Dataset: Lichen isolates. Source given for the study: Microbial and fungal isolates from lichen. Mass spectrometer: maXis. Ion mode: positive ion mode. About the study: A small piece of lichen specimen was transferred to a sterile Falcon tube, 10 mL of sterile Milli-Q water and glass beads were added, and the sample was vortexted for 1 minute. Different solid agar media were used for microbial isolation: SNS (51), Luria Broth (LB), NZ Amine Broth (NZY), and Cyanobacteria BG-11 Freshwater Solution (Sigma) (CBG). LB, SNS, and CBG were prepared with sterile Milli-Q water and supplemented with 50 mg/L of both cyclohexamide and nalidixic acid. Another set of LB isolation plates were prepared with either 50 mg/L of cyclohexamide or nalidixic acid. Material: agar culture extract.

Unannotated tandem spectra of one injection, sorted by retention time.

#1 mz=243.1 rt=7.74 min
No.,m/z,Rel. Int. %
1,54.3,5
2,65.7,7
3,76.0,5
4,79.4,6
5,83.0,4
6,83.8,6
7,99.0,5
8,106.5,5
9,112.0,6
10,130.1,7
11,131.1,6
12,135.9,5
13,137.1,4
14,140.9,5
15,144.1,5
16,145.1,5
17,157.0,4
18,158.0,4
19,160.3,5
20,170.1,8
21,172.1,19
22,173.1,4
23,198.1,30
24,199.8,5
25,216.1,4
26,223.1,4
27,228.0,6
28,243.1,100

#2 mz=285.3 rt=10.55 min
No.,m/z,Rel. Int. %
1,51.7,18
2,73.4,23
3,90.7,18
4,101.1,27
5,102.9,19
6,106.1,23
7,117.9,22
8,121.1,19
9,134.1,23
10,159.1,18
11,176.9,27
12,181.0,23
13,189.6,22
14,193.8,23
15,197.7,20
16,213.0,25
17,228.1,19
18,245.0,19
19,245.9,18
20,248.2,18
21,252.4,28
22,267.9,17
23,268.3,100
24,269.2,26
25,269.3,17
26,270.3,31
27,272.0,18
28,283.2,17

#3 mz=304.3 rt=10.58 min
No.,m/z,Rel. Int. %
1,48.2,3
2,65.1,2
3,81.9,2
4,96.1,3
5,104.2,3
6,118.1,3
7,122.1,5
8,122.3,4
9,124.8,2
10,134.3,3
11,143.5,2
12,146.0,3
13,151.8,2
14,162.1,2
15,178.7,2
16,180.1,3
17,187.0,3
18,188.9,2
19,194.4,2
20,204.2,3
21,206.4,3
22,234.2,3
23,254.9,3
24,256.3,14
25,257.3,5
26,269.4,3
27,296.6,3
28,304.3,100

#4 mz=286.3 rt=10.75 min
No.,m/z,Rel. Int. %
1,47.5,6
2,48.4,5
3,55.9,5
4,69.9,5
5,75.2,6
6,94.4,5
7,100.1,5
8,102.0,5
9,103.1,4
10,123.4,7
11,134.6,5
12,145.9,5
13,152.6,5
14,160.6,5
15,186.3,7
16,193.6,5
17,222.0,5
18,238.5,4
19,243.0,5
20,245.4,5
21,253.1,6
22,254.9,5
23,262.3,5
24,268.3,90
25,269.3,25
26,284.3,5
27,286.2,5
28,286.3,100

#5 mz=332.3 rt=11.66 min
No.,m/z,Rel. Int. %
1,48.9,5
2,53.1,6
3,56.0,5
4,82.0,4
5,100.5,4
6,101.0,5
7,118.1,5
8,121.0,5
9,122.1,4
10,186.4,4
11,235.1,4
12,253.9,5
13,259.5,4
14,270.2,4
15,282.4,4
16,284.3,20
17,285.3,4
18,296.1,4
19,299.7,6
20,303.9,4
21,304.9,4
22,305.4,5
23,327.8,4
24,328.0,5
25,332.3,100

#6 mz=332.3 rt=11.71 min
No.,m/z,Rel. Int. %
1,86.0,4
2,102.5,4
3,105.4,5
4,114.0,5
5,134.1,4
6,137.8,4
7,159.0,4
8,170.0,4
9,171.4,4
10,227.7,4
11,243.0,4
12,245.2,5
13,256.1,4
14,278.1,4
15,284.3,14
16,284.4,4
17,285.3,6
18,285.9,8
19,291.0,4
20,300.5,4
21,307.6,4
22,308.9,4
23,314.3,5
24,315.3,4
25,329.9,6
26,330.1,4
27,330.3,4
28,332.3,100

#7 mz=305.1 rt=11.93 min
No.,m/z,Rel. Int. %
1,108.3,7
2,171.0,7
3,172.9,7
4,176.3,10
5,178.0,8
6,193.8,8
7,208.9,7
8,217.9,6
9,223.0,8
10,225.1,9
11,238.0,9
12,242.7,8
13,245.1,7
14,259.9,7
15,260.8,7
16,263.9,8
17,266.6,8
18,269.0,9
19,281.9,8
20,287.2,5
21,289.2,7
22,303.1,19
23,303.2,9
24,304.9,10
25,305.0,7
26,305.1,31
27,305.2,100
28,305.2,12

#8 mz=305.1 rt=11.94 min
No.,m/z,Rel. Int. %
1,71.4,5
2,113.9,6
3,159.5,5
4,174.3,5
5,180.8,6
6,207.7,5
7,217.0,5
8,217.8,7
9,226.4,5
10,230.9,5
11,234.1,4
12,236.9,5
13,245.9,5
14,257.0,5
15,262.0,6
16,262.9,6
17,263.9,8
18,265.9,6
19,268.9,6
20,273.9,5
21,280.9,5
22,281.9,6
23,303.0,5
24,303.1,8
25,303.2,5
26,305.1,19
27,305.2,100
28,305.3,6

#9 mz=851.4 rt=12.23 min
No.,m/z,Rel. Int. %
1,65.5,6
2,159.5,6
3,188.1,10
4,211.9,7
5,214.9,7
6,268.4,9
7,291.9,6
8,318.1,7
9,322.9,7
10,404.9,7
11,431.0,7
12,437.0,7
13,437.1,6
14,437.2,100
15,437.3,7
16,437.7,5
17,438.2,35
18,439.2,7
19,440.2,8
20,471.8,7
21,665.6,6
22,677.8,7
23,679.1,9
24,704.8,6
25,808.0,9
26,815.8,7

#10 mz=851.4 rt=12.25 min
No.,m/z,Rel. Int. %
1,72.2,8
2,81.3,7
3,188.3,7
4,266.2,6
5,303.1,7
6,310.3,6
7,365.3,6
8,408.6,8
9,437.0,6
10,437.2,100
11,438.2,39
12,438.5,9
13,439.2,14
14,443.2,6
15,595.8,6
16,637.0,8
17,663.7,7
18,755.7,6
19,775.8,6
20,776.8,7
21,777.2,8
22,802.0,7
23,802.7,6
24,808.0,5
25,809.0,7
26,809.8,6
27,812.9,7

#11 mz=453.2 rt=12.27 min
No.,m/z,Rel. Int. %
1,131.1,6
2,171.8,5
3,181.6,4
4,193.7,4
5,239.2,13
6,249.1,5
7,251.5,4
8,252.8,4
9,254.8,4
10,266.0,5
11,267.5,5
12,288.9,5
13,291.1,4
14,352.0,6
15,371.5,5
16,375.8,4
17,383.0,4
18,393.1,5
19,409.3,5
20,409.9,5
21,420.8,4
22,425.1,5
23,450.8,4
24,453.2,100
25,453.3,4
26,453.3,4
27,453.4,5
28,453.5,5

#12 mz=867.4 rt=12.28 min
No.,m/z,Rel. Int. %
1,53.7,3
2,76.8,3
3,141.7,2
4,218.7,2
5,265.1,3
6,288.3,2
7,307.6,2
8,314.2,2
9,326.0,2
10,341.4,2
11,341.5,2
12,350.9,2
13,353.0,2
14,403.9,2
15,411.1,2
16,445.7,3
17,447.6,2
18,451.2,3
19,453.2,100
20,453.2,3
21,453.9,3
22,454.2,35
23,455.2,15
24,456.2,3
25,457.2,5
26,596.9,2
27,776.8,2
28,777.1,2

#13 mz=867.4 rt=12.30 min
No.,m/z,Rel. Int. %
1,127.6,2
2,132.3,2
3,195.0,2
4,210.5,1
5,214.5,2
6,216.5,2
7,251.0,1
8,316.7,2
9,319.9,2
10,361.6,2
11,373.5,2
12,386.4,1
13,389.2,1
14,408.7,2
15,417.1,1
16,426.0,1
17,437.2,3
18,448.4,2
19,451.9,2
20,452.4,2
21,452.5,2
22,453.2,100
23,453.3,2
24,454.2,29
25,454.3,1
26,455.2,12
27,456.2,5
28,738.5,2

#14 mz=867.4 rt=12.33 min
No.,m/z,Rel. Int. %
1,107.6,1
2,134.8,1
3,202.4,2
4,223.1,1
5,223.5,2
6,251.6,2
7,284.0,2
8,285.8,1
9,307.4,1
10,347.6,1
11,372.8,1
12,377.7,1
13,425.4,1
14,428.3,2
15,437.2,1
16,438.3,1
17,451.5,1
18,452.5,1
19,453.2,100
20,453.7,1
21,454.2,29
22,454.3,1
23,454.5,1
24,455.2,11
25,456.2,4
26,457.2,1
27,572.1,1
28,863.8,1

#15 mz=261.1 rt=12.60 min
No.,m/z,Rel. Int. %
1,46.8,7
2,65.1,7
3,65.4,7
4,86.2,4
5,86.9,7
6,113.3,6
7,176.0,5
8,182.3,5
9,207.7,5
10,213.5,7
11,218.1,5
12,218.9,6
13,244.2,6
14,246.7,6
15,252.4,7
16,259.1,5
17,260.9,6
18,261.1,100

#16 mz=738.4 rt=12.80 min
No.,m/z,Rel. Int. %
1,51.7,9
2,51.8,8
3,95.7,7
4,113.6,8
5,121.5,7
6,216.9,9
7,226.9,7
8,324.2,7
9,324.3,17
10,325.2,8
11,370.3,10
12,401.4,9
13,437.2,100
14,438.1,7
15,438.2,49
16,439.2,8
17,440.9,8
18,441.1,7
19,454.2,7
20,485.8,9
21,492.0,7
22,540.7,7
23,559.8,7
24,570.7,8
25,632.0,7
26,692.2,10
27,735.4,7
28,738.5,9

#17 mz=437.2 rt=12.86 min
No.,m/z,Rel. Int. %
1,89.6,4
2,93.4,4
3,112.6,3
4,121.1,4
5,149.1,4
6,149.1,3
7,149.1,3
8,155.1,3
9,157.1,3
10,169.1,4
11,237.1,4
12,240.1,3
13,250.2,3
14,253.2,3
15,311.8,3
16,318.0,4
17,321.2,3
18,321.3,3
19,335.5,3
20,336.3,4
21,343.5,4
22,352.3,3
23,369.0,4
24,412.3,3
25,421.4,6
26,435.1,3
27,437.1,3
28,437.2,100

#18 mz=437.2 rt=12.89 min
No.,m/z,Rel. Int. %
1,57.1,4
2,95.1,4
3,96.1,4
4,116.1,5
5,117.9,4
6,129.1,4
7,189.8,4
8,226.1,4
9,287.5,4
10,294.2,4
11,301.9,4
12,306.2,4
13,310.7,4
14,318.5,4
15,321.3,4
16,339.3,4
17,381.3,4
18,387.7,4
19,397.0,4
20,415.2,4
21,421.4,6
22,430.0,4
23,434.7,4
24,435.7,4
25,437.1,5
26,437.2,100
27,437.4,5
28,437.4,4

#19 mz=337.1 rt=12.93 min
No.,m/z,Rel. Int. %
1,69.3,6
2,72.3,6
3,85.6,6
4,123.2,6
5,132.1,6
6,166.6,9
7,239.2,7
8,247.9,6
9,250.4,8
10,261.0,6
11,268.1,9
12,296.2,5
13,313.0,8
14,335.2,5
15,335.5,6
16,337.0,6
17,337.1,6
18,337.1,100
19,337.2,10

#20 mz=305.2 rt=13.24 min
No.,m/z,Rel. Int. %
1,68.4,4
2,83.6,5
3,115.4,4
4,116.9,5
5,166.2,5
6,172.9,4
7,178.6,4
8,192.5,4
9,199.0,4
10,206.0,5
11,218.2,6
12,224.9,4
13,225.0,6
14,230.9,4
15,241.2,4
16,241.9,4
17,246.8,4
18,247.2,4
19,249.0,5
20,249.1,5
21,262.9,4
22,266.9,4
23,270.9,5
24,271.2,4
25,282.9,4
26,303.1,18
27,303.2,4
28,305.2,100

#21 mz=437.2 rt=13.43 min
No.,m/z,Rel. Int. %
1,81.7,6
2,113.7,6
3,177.1,5
4,193.2,4
5,301.3,5
6,303.1,5
7,321.1,5
8,337.2,5
9,347.8,5
10,372.4,5
11,383.3,5
12,406.0,5
13,409.0,6
14,420.4,6
15,421.4,10
16,422.4,4
17,424.0,4
18,434.8,7
19,435.2,5
20,435.2,5
21,437.2,100
22,437.4,7

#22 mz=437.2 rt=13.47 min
No.,m/z,Rel. Int. %
1,46.7,7
2,138.8,7
3,188.1,7
4,199.0,7
5,210.1,8
6,220.8,9
7,227.6,8
8,232.3,6
9,257.9,8
10,280.2,7
11,285.1,6
12,303.1,7
13,317.1,8
14,318.2,6
15,320.9,7
16,323.9,6
17,339.2,7
18,388.9,6
19,396.6,6
20,415.2,6
21,421.2,7
22,421.4,9
23,434.3,8
24,435.0,6
25,435.3,6
26,435.3,9
27,437.2,100
28,437.3,6

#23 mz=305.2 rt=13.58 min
No.,m/z,Rel. Int. %
1,76.9,4
2,84.2,6
3,86.1,6
4,95.6,6
5,114.1,6
6,140.3,5
7,147.1,6
8,147.1,7
9,174.6,6
10,178.9,4
11,207.1,5
12,220.8,4
13,238.1,7
14,244.9,7
15,245.9,4
16,246.0,5
17,250.4,6
18,262.6,5
19,263.0,5
20,263.9,6
21,276.1,4
22,283.9,5
23,289.1,6
24,303.1,7
25,304.9,5
26,305.2,100
27,305.2,4
28,305.3,10

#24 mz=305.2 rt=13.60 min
No.,m/z,Rel. Int. %
1,104.0,8
2,143.6,6
3,164.6,7
4,168.3,7
5,182.5,6
6,190.1,8
7,203.2,6
8,205.5,7
9,213.7,5
10,224.2,7
11,226.9,8
12,231.1,7
13,247.1,6
14,254.1,6
15,258.5,6
16,263.9,18
17,280.6,9
18,280.9,5
19,292.4,6
20,303.2,6
21,305.2,100
22,305.2,8
23,305.2,6

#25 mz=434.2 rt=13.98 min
No.,m/z,Rel. Int. %
1,117.1,10
2,133.1,9
3,165.1,10
4,222.0,8
5,227.0,8
6,249.0,11
7,288.9,9
8,298.3,8
9,299.3,10
10,309.0,7
11,329.1,11
12,331.8,8
13,344.2,9
14,349.2,8
15,350.3,7
16,352.3,8
17,362.0,8
18,385.8,8
19,390.3,8
20,411.0,10
21,412.1,8
22,417.3,8
23,420.2,10
24,431.3,8
25,431.9,12
26,432.2,10
27,434.3,100
28,434.3,9

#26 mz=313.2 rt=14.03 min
No.,m/z,Rel. Int. %
1,51.8,5
2,53.0,7
3,102.3,7
4,153.1,8
5,171.0,7
6,172.0,7
7,189.0,5
8,199.9,6
9,218.0,5
10,231.1,8
11,271.2,5
12,282.5,7
13,282.8,6
14,294.5,6
15,295.1,7
16,299.9,7
17,313.1,5
18,313.2,7
19,313.2,100

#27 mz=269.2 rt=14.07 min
No.,m/z,Rel. Int. %
1,80.9,6
2,92.1,8
3,96.2,8
4,110.0,6
5,114.0,5
6,118.2,7
7,141.6,6
8,144.8,9
9,158.1,8
10,185.1,6
11,215.4,6
12,223.7,6
13,230.3,8
14,235.2,6
15,236.3,5
16,240.2,6
17,250.4,5
18,253.2,8
19,257.5,6
20,267.2,9
21,269.2,100

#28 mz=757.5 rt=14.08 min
No.,m/z,Rel. Int. %
1,150.1,5
2,159.0,5
3,184.1,8
4,226.9,5
5,326.5,7
6,350.3,7
7,402.4,7
8,469.5,5
9,469.9,5
10,504.3,5
11,516.0,8
12,527.0,7
13,575.5,5
14,611.1,9
15,663.7,4
16,712.0,4
17,717.2,7
18,724.1,6
19,755.4,5
20,757.5,100

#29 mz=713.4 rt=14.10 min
No.,m/z,Rel. Int. %
1,169.0,6
2,227.0,8
3,230.5,6
4,247.1,7
5,272.1,6
6,277.1,8
7,287.1,6
8,365.1,10
9,366.1,8
10,374.8,7
11,377.8,6
12,446.6,6
13,656.2,7
14,669.2,7
15,669.7,6
16,710.1,7
17,713.3,6
18,713.4,100

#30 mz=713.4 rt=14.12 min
No.,m/z,Rel. Int. %
1,161.0,4
2,165.0,5
3,227.0,11
4,233.2,4
5,255.0,4
6,353.2,4
7,356.3,4
8,362.9,4
9,365.1,4
10,369.2,4
11,439.9,4
12,440.0,4
13,472.9,4
14,494.7,5
15,501.7,3
16,503.3,4
17,603.9,5
18,615.9,4
19,641.8,4
20,650.7,4
21,665.4,3
22,666.9,3
23,667.2,5
24,685.3,4
25,691.0,3
26,700.2,4
27,710.9,5
28,713.4,100

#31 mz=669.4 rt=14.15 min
No.,m/z,Rel. Int. %
1,90.5,7
2,175.1,7
3,189.0,7
4,227.0,7
5,243.1,7
6,271.2,7
7,309.9,6
8,310.2,6
9,315.1,10
10,315.2,9
11,362.0,9
12,419.0,6
13,463.2,6
14,468.8,4
15,502.9,7
16,527.2,7
17,570.8,10
18,630.3,6
19,666.6,6
20,669.4,100

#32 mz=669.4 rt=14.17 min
No.,m/z,Rel. Int. %
1,159.0,4
2,184.9,3
3,186.2,4
4,216.1,3
5,257.7,4
6,288.2,3
7,349.0,4
8,411.7,3
9,514.9,4
10,523.0,4
11,529.9,3
12,535.6,4
13,535.7,3
14,548.3,3
15,557.5,4
16,566.0,4
17,585.5,4
18,597.6,3
19,608.3,3
20,666.5,4
21,669.4,100

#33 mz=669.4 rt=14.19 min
No.,m/z,Rel. Int. %
1,45.0,4
2,57.9,3
3,61.5,4
4,160.0,4
5,204.4,3
6,219.6,3
7,242.9,4
8,253.1,3
9,284.3,4
10,301.2,3
11,311.0,3
12,312.2,3
13,384.2,4
14,400.8,3
15,435.2,3
16,466.7,4
17,501.2,3
18,514.7,3
19,536.1,3
20,631.3,3
21,641.3,4
22,653.3,4
23,657.4,4
24,666.4,4
25,669.1,3
26,669.2,5
27,669.4,100
28,669.5,6

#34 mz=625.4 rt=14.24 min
No.,m/z,Rel. Int. %
1,140.9,7
2,201.1,4
3,220.9,5
4,234.0,5
5,251.9,5
6,259.2,6
7,283.9,5
8,287.1,6
9,293.2,4
10,299.1,5
11,345.2,4
12,553.3,4
13,610.4,5
14,611.8,7
15,625.1,3
16,625.4,100
17,625.5,5

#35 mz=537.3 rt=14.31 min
No.,m/z,Rel. Int. %
1,91.0,4
2,155.1,4
3,217.1,4
4,264.2,5
5,289.0,4
6,304.1,4
7,305.2,6
8,316.5,4
9,335.3,4
10,346.7,5
11,360.2,5
12,373.3,5
13,387.2,4
14,390.0,5
15,392.4,5
16,456.3,5
17,461.4,5
18,465.2,4
19,471.6,7
20,473.1,6
21,481.3,4
22,499.1,4
23,520.3,5
24,533.6,4
25,537.3,100
26,537.4,5

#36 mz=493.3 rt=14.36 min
No.,m/z,Rel. Int. %
1,109.3,5
2,112.1,5
3,127.0,4
4,142.1,6
5,171.1,5
6,214.9,5
7,243.1,4
8,375.2,6
9,381.2,6
10,419.8,5
11,438.1,5
12,443.0,4
13,447.3,5
14,469.8,6
15,472.2,5
16,473.4,5
17,493.3,100
18,493.4,5

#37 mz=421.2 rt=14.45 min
No.,m/z,Rel. Int. %
1,64.4,4
2,82.6,4
3,112.8,4
4,127.1,4
5,135.1,4
6,147.0,12
7,149.0,4
8,149.0,4
9,161.1,4
10,178.1,5
11,218.8,4
12,233.0,4
13,239.7,5
14,240.9,4
15,265.6,5
16,275.2,4
17,299.3,5
18,319.3,4
19,321.1,6
20,331.8,4
21,369.7,4
22,386.2,4
23,395.9,5
24,418.3,8
25,418.4,4
26,419.2,8
27,421.2,100
28,421.4,5

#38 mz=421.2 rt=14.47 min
No.,m/z,Rel. Int. %
1,94.2,6
2,147.0,7
3,203.1,6
4,210.0,7
5,226.9,6
6,232.2,7
7,250.2,7
8,276.0,7
9,282.2,9
10,285.1,8
11,317.9,8
12,321.2,7
13,323.4,6
14,331.5,8
15,336.5,7
16,337.1,8
17,341.1,8
18,347.1,7
19,351.2,7
20,351.3,6
21,357.8,7
22,360.6,6
23,417.2,6
24,419.2,40
25,419.3,6
26,419.3,9
27,421.2,100
28,421.3,8

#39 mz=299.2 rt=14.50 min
No.,m/z,Rel. Int. %
1,49.3,10
2,51.9,11
3,88.0,10
4,111.9,7
5,120.1,7
6,120.1,9
7,120.1,10
8,140.2,8
9,147.2,8
10,155.1,10
11,156.7,8
12,168.4,7
13,179.0,9
14,185.9,10
15,199.1,7
16,201.9,8
17,239.2,9
18,252.9,7
19,257.1,7
20,257.9,9
21,258.3,9
22,261.2,8
23,276.8,8
24,276.9,7
25,297.2,8
26,299.2,100

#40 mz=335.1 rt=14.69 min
No.,m/z,Rel. Int. %
1,114.4,5
2,129.0,5
3,134.1,5
4,151.1,4
5,184.9,6
6,185.4,5
7,205.1,6
8,210.3,5
9,239.2,4
10,266.1,4
11,271.2,5
12,283.5,5
13,291.9,4
14,294.2,9
15,312.9,5
16,314.0,4
17,328.8,5
18,333.2,5
19,333.4,4
20,335.1,100
21,335.2,5
22,335.2,5
23,335.2,7
24,335.3,5

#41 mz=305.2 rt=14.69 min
No.,m/z,Rel. Int. %
1,61.1,8
2,74.7,7
3,103.1,7
4,107.1,7
5,108.2,7
6,110.4,8
7,149.1,8
8,163.1,7
9,167.1,9
10,175.0,8
11,177.2,8
12,177.9,7
13,181.3,9
14,185.0,8
15,189.2,7
16,191.1,8
17,205.1,7
18,217.8,7
19,225.6,8
20,237.9,8
21,238.2,8
22,239.2,8
23,289.3,7
24,303.1,9
25,303.3,9
26,305.2,100
27,305.2,11
28,305.2,10

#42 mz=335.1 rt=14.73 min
No.,m/z,Rel. Int. %
1,74.9,6
2,122.1,9
3,151.0,6
4,154.0,8
5,182.1,6
6,198.7,6
7,208.5,6
8,214.1,7
9,219.8,8
10,243.7,7
11,263.1,9
12,274.7,6
13,284.6,7
14,309.9,6
15,329.9,9
16,333.2,6
17,335.1,100
18,335.2,5

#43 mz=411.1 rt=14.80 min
No.,m/z,Rel. Int. %
1,52.8,3
2,105.1,3
3,118.9,4
4,119.1,4
5,165.1,3
6,209.1,3
7,213.5,3
8,218.0,4
9,237.2,3
10,261.6,3
11,261.7,3
12,262.0,3
13,289.9,3
14,291.3,3
15,297.2,3
16,309.0,3
17,316.1,3
18,329.2,3
19,353.7,3
20,355.1,3
21,377.3,3
22,379.2,3
23,380.2,3
24,408.6,3
25,408.7,3
26,409.2,3
27,409.3,3
28,411.1,100

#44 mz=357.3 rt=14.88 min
No.,m/z,Rel. Int. %
1,99.2,5
2,133.1,8
3,201.9,5
4,204.7,4
5,211.6,7
6,282.8,5
7,294.8,5
8,301.1,13
9,302.2,5
10,315.2,4
11,316.3,5
12,321.2,7
13,331.9,6
14,349.0,6
15,355.2,5
16,357.1,5
17,357.3,100

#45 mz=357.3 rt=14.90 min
No.,m/z,Rel. Int. %
1,77.1,8
2,129.0,5
3,155.7,6
4,162.9,6
5,166.0,7
6,191.0,5
7,230.6,7
8,288.9,6
9,301.1,13
10,304.5,6
11,314.2,6
12,319.1,6
13,320.3,6
14,327.2,5
15,329.3,7
16,333.3,4
17,357.1,5
18,357.2,8
19,357.3,100

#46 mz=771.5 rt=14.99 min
No.,m/z,Rel. Int. %
1,159.0,8
2,200.0,6
3,232.9,6
4,296.8,9
5,301.1,7
6,344.0,7
7,374.9,6
8,381.1,6
9,399.8,6
10,401.8,7
11,461.2,6
12,486.8,6
13,498.9,7
14,502.0,8
15,514.5,7
16,559.4,6
17,681.0,6
18,702.4,7
19,706.2,5
20,723.4,7
21,748.6,6
22,752.1,7
23,754.2,6
24,759.6,5
25,767.5,8
26,769.9,5
27,771.3,6
28,771.5,100

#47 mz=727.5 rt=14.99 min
No.,m/z,Rel. Int. %
1,51.4,7
2,131.3,6
3,227.0,8
4,299.0,5
5,301.1,5
6,350.7,7
7,382.8,6
8,416.3,6
9,450.9,6
10,472.2,5
11,493.8,5
12,531.2,6
13,558.4,7
14,566.9,6
15,567.9,6
16,570.3,5
17,604.8,5
18,626.2,6
19,646.4,5
20,653.7,5
21,723.5,3
22,727.3,6
23,727.5,100
24,727.6,6

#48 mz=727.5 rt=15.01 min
No.,m/z,Rel. Int. %
1,203.7,5
2,242.2,4
3,252.9,6
4,301.1,5
5,334.3,4
6,349.6,5
7,381.4,4
8,386.8,4
9,420.9,4
10,454.8,4
11,455.1,6
12,462.0,6
13,501.8,4
14,513.8,4
15,541.2,5
16,570.1,5
17,574.3,5
18,585.3,5
19,618.4,6
20,664.5,5
21,669.3,4
22,685.2,5
23,706.2,4
24,723.4,4
25,724.0,5
26,724.0,5
27,727.2,5
28,727.5,100

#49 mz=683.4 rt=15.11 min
No.,m/z,Rel. Int. %
1,226.9,2
2,243.1,3
3,257.1,3
4,263.1,3
5,285.0,3
6,287.1,3
7,287.2,2
8,296.2,3
9,300.9,3
10,323.3,2
11,423.3,3
12,471.3,3
13,499.3,3
14,505.8,2
15,510.8,2
16,512.8,3
17,540.0,3
18,597.4,4
19,630.5,3
20,651.9,3
21,658.5,3
22,658.9,3
23,680.5,3
24,680.9,3
25,681.2,3
26,683.2,3
27,683.4,100
28,683.6,3

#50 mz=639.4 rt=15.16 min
No.,m/z,Rel. Int. %
1,84.7,2
2,127.0,1
3,155.1,2
4,166.2,1
5,184.9,2
6,199.1,2
7,226.9,3
8,237.0,2
9,301.1,2
10,320.7,2
11,339.2,2
12,346.8,1
13,423.0,2
14,429.2,2
15,440.5,2
16,468.6,2
17,480.1,2
18,537.1,2
19,538.8,2
20,551.7,1
21,553.3,2
22,561.4,2
23,568.3,2
24,594.4,2
25,631.7,2
26,637.3,2
27,639.4,100
28,639.8,2

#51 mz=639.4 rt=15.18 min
No.,m/z,Rel. Int. %
1,192.6,3
2,199.1,3
3,243.1,2
4,261.1,3
5,301.1,2
6,315.2,3
7,376.2,3
8,397.0,4
9,413.0,3
10,419.2,3
11,457.2,3
12,476.6,3
13,483.7,3
14,514.8,2
15,553.3,3
16,565.8,3
17,586.3,3
18,601.7,3
19,607.9,3
20,627.3,3
21,637.5,3
22,639.1,2
23,639.1,4
24,639.2,4
25,639.3,6
26,639.4,100
27,639.6,3
28,639.6,2
